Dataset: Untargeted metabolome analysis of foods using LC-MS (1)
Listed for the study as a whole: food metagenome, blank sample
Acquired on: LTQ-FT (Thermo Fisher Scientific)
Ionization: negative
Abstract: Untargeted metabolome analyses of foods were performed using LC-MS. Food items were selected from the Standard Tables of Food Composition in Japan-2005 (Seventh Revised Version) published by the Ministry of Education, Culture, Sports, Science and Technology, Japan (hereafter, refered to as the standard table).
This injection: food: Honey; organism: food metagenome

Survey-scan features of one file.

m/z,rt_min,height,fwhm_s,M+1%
297.242,100.89,1.3e4,71,-
479.333,100.94,1.4e4,19,26
530.961,101.03,4.2e4,50,10
311.167,101.03,2.1e4,91,17
325.182,101.03,1.4e4,179,-
594.956,101.07,4.1e4,53,10
297.242,101.12,2.5e4,27,18
454.270,101.16,6.9e3,27,18
661.424,101.21,6.0e3,16,32
614.435,101.29,2.2e4,16,39
377.083,101.38,2.5e4,35,-
369.101,101.43,8.8e3,35,-
613.823,101.43,6.3e3,37,-
690.547,101.47,6.3e3,48,-
479.318,101.56,1.6e4,80,-
481.349,101.61,1.1e4,16,34
397.256,101.61,9.0e3,16,25
411.272,101.65,2.5e4,13,22
339.198,101.70,6.9e3,99,-
253.252,101.74,2.4e4,32,18
495.313,101.78,4.0e4,32,23
723.517,101.78,3.1e4,29,34
657.362,101.78,2.0e4,59,30
677.532,101.83,6.8e3,59,36
691.509,101.83,6.3e3,32,42
425.236,101.92,8.0e3,77,-
454.270,101.96,9.8e3,72,-
369.101,102.00,7.1e3,67,-
407.262,102.09,3.8e4,101,-
444.241,102.18,6.5e3,16,-
811.436,102.27,8.1e3,16,50
469.328,102.32,2.0e4,16,29
877.591,102.32,1.4e4,16,52
397.252,102.49,7.5e3,176,-
661.536,102.54,1.4e4,32,37
641.367,102.54,1.1e4,66,32
454.270,102.54,1.1e4,16,-
573.317,102.80,9.0e3,251,-
454.270,102.85,9.9e3,14,16
519.331,102.85,8.0e3,243,-
408.265,103.03,8.4e3,172,-
311.167,103.12,1.3e4,39,-
454.270,103.12,1.2e4,36,-
443.238,103.35,4.8e4,138,15
407.262,103.35,4.6e4,95,-
377.083,103.45,7.1e3,25,-
311.167,103.72,1.2e4,22,-
377.083,103.86,7.6e3,14,-
505.370,103.91,1.1e4,22,23
568.365,103.91,1.0e4,20,28
311.167,104.05,1.1e4,14,-
635.409,104.10,1.6e4,17,35
577.389,104.24,7.3e3,23,29
377.083,104.29,7.7e3,26,-
633.393,104.43,3.4e4,17,33
453.333,104.43,1.1e4,17,36
377.083,104.48,9.5e3,11,-
687.569,104.85,1.2e4,174,33
311.167,104.90,1.2e4,34,-
453.333,104.95,3.4e4,11,-
804.494,104.95,9.7e3,93,49
690.551,105.15,1.7e4,18,-
613.825,105.15,1.6e4,8,-
789.196,105.15,1.3e4,14,-
330.882,105.15,1.3e4,8,-
552.441,105.15,1.1e4,18,-
656.742,105.15,1.0e4,10,-
424.958,105.15,8.4e3,18,-
394.606,105.15,7.3e3,15,-
613.837,105.15,6.7e3,17,-
502.223,105.15,6.5e3,15,-
394.611,105.15,6.2e3,13,-
843.090,105.19,2.7e4,13,-
964.816,105.19,2.3e4,15,-
614.736,105.19,2.3e4,15,-
562.949,105.19,2.1e4,13,-
612.642,105.19,2.1e4,13,-
750.198,105.19,2.0e4,15,-
517.714,105.19,1.9e4,15,-
562.069,105.19,1.9e4,15,-
962.236,105.19,1.8e4,15,-
680.777,105.19,1.8e4,10,-
519.209,105.19,1.8e4,13,21
747.083,105.19,1.8e4,13,-
726.781,105.19,1.7e4,10,-
272.877,105.19,1.7e4,13,-
690.530,105.19,1.7e4,18,-
967.410,105.19,1.7e4,15,-
613.808,105.19,1.7e4,18,-
677.017,105.19,1.7e4,13,-
959.669,105.19,1.7e4,15,-
561.192,105.19,1.6e4,13,-
748.637,105.19,1.6e4,13,-
675.745,105.19,1.4e4,15,-
610.563,105.19,1.4e4,13,-
1120.601,105.19,1.4e4,13,-
560.318,105.19,1.3e4,15,-
580.727,105.19,1.3e4,10,-
847.060,105.19,1.2e4,13,-
1124.102,105.19,1.2e4,13,-
